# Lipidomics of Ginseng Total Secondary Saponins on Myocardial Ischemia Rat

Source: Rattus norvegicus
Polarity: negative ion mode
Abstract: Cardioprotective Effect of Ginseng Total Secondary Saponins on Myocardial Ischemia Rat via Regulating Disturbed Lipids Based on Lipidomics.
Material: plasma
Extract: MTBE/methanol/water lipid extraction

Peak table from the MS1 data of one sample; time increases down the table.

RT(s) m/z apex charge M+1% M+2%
1017 894.547 2.6e3 - - -
1017 747.567 1.7e3 - - -
1017 898.582 1.2e3 - - -
1018 602.388 1.7e3 - - -
1021 762.515 1.3e3 - - -
1023 930.852 2.0e3 - - -
1025 956.867 2.2e3 - - -
1026 505.333 2.1e3 - - -
1030 994.884 5.9e3 1 70 -
1030 951.680 1.4e3 - - -
1033 839.598 1.9e3 - - -
1034 855.583 2.1e3 - - -
1034 830.564 1.7e3 - - -
1036 717.479 1.4e3 - - -
1037 602.388 1.4e3 - - -
1038 713.455 1.0e3 - - -
1043 505.333 1.7e3 - - -
1043 762.515 1.5e3 - - -
1046 958.882 2.1e3 - - -
1047 932.868 7.8e3 1 59 -
1048 941.639 1.5e3 - - -
1050 951.681 1.9e3 - - -
1050 826.534 1.1e3 - - -
1052 740.476 1.3e3 - - -
1052 717.479 1.2e3 - - -
1053 413.279 1.4e3 - - -
1055 850.562 2.6e3 - - -
1056 804.577 1.3e3 - - -
1057 1125.957 3.9e3 1 83 33
1057 836.567 1.9e3 1 58 -
1058 781.462 1.6e3 - - -
1059 568.362 1.4e3 - - -
1061 828.570 3.1e3 - - -
1062 966.664 2.1e3 - - -
1062 839.598 1.4e3 - - -
1070 932.867 2.7e3 - - -
1071 885.552 2.3e3 - - -
1073 941.639 2.2e3 - - -
1074 830.563 1.4e3 - - -
1074 555.304 1.3e3 - - -
1076 804.579 1.7e3 - - -
1077 940.648 3.0e3 - - -
1077 859.693 1.8e3 - - -
1079 792.495 2.2e3 - - -
1084 747.566 1.4e3 - - -
1085 742.500 4.2e3 - - -
1085 418.294 1.7e3 - - -
1088 855.583 1.7e3 - - -
1092 762.515 1.7e3 - - -
1092 745.486 1.5e3 - - -
1092 740.475 9.5e2 - - -
1093 960.900 1.9e3 - - -
1093 895.551 1.0e3 - - -
1093 601.394 9.7e2 - - -
1094 951.679 1.9e3 - - -
1095 602.388 2.0e3 - - -
1105 413.279 9.8e2 - - -
1107 781.463 1.5e3 - - -
1109 951.680 2.0e3 - - -
1111 713.457 1.5e3 - - -
1113 717.478 1.6e3 - - -
1113 884.519 9.9e2 - - -
1117 960.898 1.7e3 - - -
1121 855.583 1.8e3 - - -
1121 602.388 1.6e3 - - -
1126 850.561 1.6e3 - - -
1127 857.677 2.1e3 - - -
1127 741.426 1.2e3 - - -
1127 413.279 1.0e3 - - -
1129 792.495 1.9e3 - - -
1132 627.409 4.0e3 - - -
1132 894.548 2.9e3 - - -
1132 830.563 1.3e3 - - -
1134 781.462 1.5e3 - - -
1135 602.389 1.3e3 - - -
1136 941.640 2.0e3 - - -
1141 736.481 3.2e3 1 29 -
1141 836.568 2.3e3 - - -
1146 745.486 1.5e3 - - -
1146 713.454 1.1e3 - - -
1147 505.333 1.7e3 - - -
1151 555.304 1.6e3 - - -
1159 723.473 6.2e2 - - -
1160 966.664 2.2e3 - - -
1161 418.293 1.6e3 - - -
1164 805.411 3.8e3 - - -
1165 745.485 2.1e3 - - -
1165 781.461 1.8e3 - - -
1165 859.693 1.7e3 - - -
1167 878.593 1.4e3 - - -
1167 413.279 1.1e3 - - -
1169 713.455 1.0e3 - - -
1171 855.583 2.4e3 - - -
1173 747.566 1.4e3 - - -
1173 830.562 1.2e3 - - -
1176 792.494 2.5e3 - - -
1176 745.484 1.6e3 - - -
1179 505.333 2.0e3 - - -
1179 895.550 1.0e3 - - -
1183 850.561 1.7e3 - - -
1188 677.499 1.3e3 - - -
1189 837.570 1.0e3 - - -
1193 602.388 1.8e3 - - -
1196 850.561 1.7e3 - - -
1197 941.640 2.1e3 - - -
1198 857.678 2.3e3 - - -
1200 849.565 1.2e3 - - -
1201 837.570 1.5e3 - - -
1203 413.279 1.3e3 - - -
1206 781.462 1.6e3 - - -
1213 745.485 1.6e3 - - -
1214 742.501 3.4e3 - - -
1218 885.552 2.2e3 - - -
1218 505.333 1.7e3 - - -
1218 413.279 1.1e3 - - -
1220 855.584 2.7e3 - - -
1220 905.580 2.6e3 - - -
1223 792.495 2.2e3 - - -
1226 859.693 1.7e3 - - -
1229 894.548 2.7e3 - - -
1231 781.462 1.9e3 - - -
1233 505.333 2.0e3 - - -
1233 713.458 1.4e3 - - -
1234 804.579 1.4e3 - - -
1235 830.565 1.5e3 - - -
1235 762.514 1.2e3 - - -
1236 717.479 1.2e3 - - -
1245 857.676 2.6e3 - - -
1245 413.279 1.4e3 - - -
1248 966.664 2.0e3 - - -
1250 878.594 1.4e3 - - -
1253 747.566 2.5e3 - - -
1254 851.566 1.8e3 - - -
1255 941.640 2.2e3 - - -
1259 413.279 8.7e2 - - -
1263 831.597 1.9e3 - - -
1266 850.561 2.9e3 - - -
1266 830.561 1.6e3 - - -
1267 878.594 1.4e3 - - -
1268 859.693 2.1e3 - - -
1269 836.567 2.9e3 - - -
1272 555.304 1.7e3 - - -
1277 505.333 1.9e3 - - -
1283 839.598 1.3e3 - - -
1288 568.362 1.7e3 - - -
1291 610.419 3.4e3 - - -
1292 966.664 2.4e3 - - -
1293 850.561 1.7e3 - - -
1293 884.517 1.5e3 - - -
1295 713.457 1.7e3 - - -
1299 951.681 2.2e3 - - -
1299 745.484 2.1e3 - - -
1300 805.410 2.9e3 - - -
1300 747.567 1.3e3 - - -
1301 413.279 9.1e2 - - -
1303 792.495 2.2e3 - - -
1306 505.333 1.8e3 - - -
1308 941.639 2.1e3 - - -
1318 878.592 1.7e3 - - -
1322 610.419 3.0e3 - - -
1322 885.552 2.2e3 - - -
1325 857.676 1.3e3 - - -
1326 781.462 1.7e3 - - -
1326 555.303 1.3e3 - - -
1329 568.363 1.3e3 - - -
1331 855.584 2.1e3 - - -
1331 713.455 1.1e3 - - -
1337 859.694 1.5e3 - - -
1340 905.580 3.0e3 - - -
1340 555.304 1.5e3 - - -
1341 713.457 1.0e3 - - -
1342 836.568 2.1e3 - - -
1342 762.514 1.6e3 - - -
1345 830.563 1.2e3 - - -
1346 717.477 1.2e3 - - -
1350 941.640 1.9e3 - - -
1352 781.462 1.3e3 - - -
1357 505.333 1.9e3 - - -
1357 723.468 7.6e2 - - -
1358 857.678 2.1e3 - - -
1358 804.579 1.8e3 - - -
1358 555.304 1.5e3 - - -
1359 745.485 2.0e3 - - -
1359 713.456 1.6e3 - - -
1360 951.679 1.9e3 - - -
1365 885.553 1.8e3 - - -
1366 762.514 1.9e3 - - -
1367 568.363 1.6e3 - - -
1377 850.561 1.8e3 - - -
1381 505.333 1.8e3 - - -
1381 413.279 1.1e3 - - -
1385 747.566 1.7e3 - - -
1389 781.463 2.1e3 - - -
1392 884.519 1.6e3 - - -
1393 966.664 2.1e3 - - -
1393 745.484 2.1e3 - - -
1396 836.542 1.1e3 - - -
1396 717.478 1.0e3 - - -
1398 837.569 1.7e3 - - -
1401 839.595 1.5e3 - - -
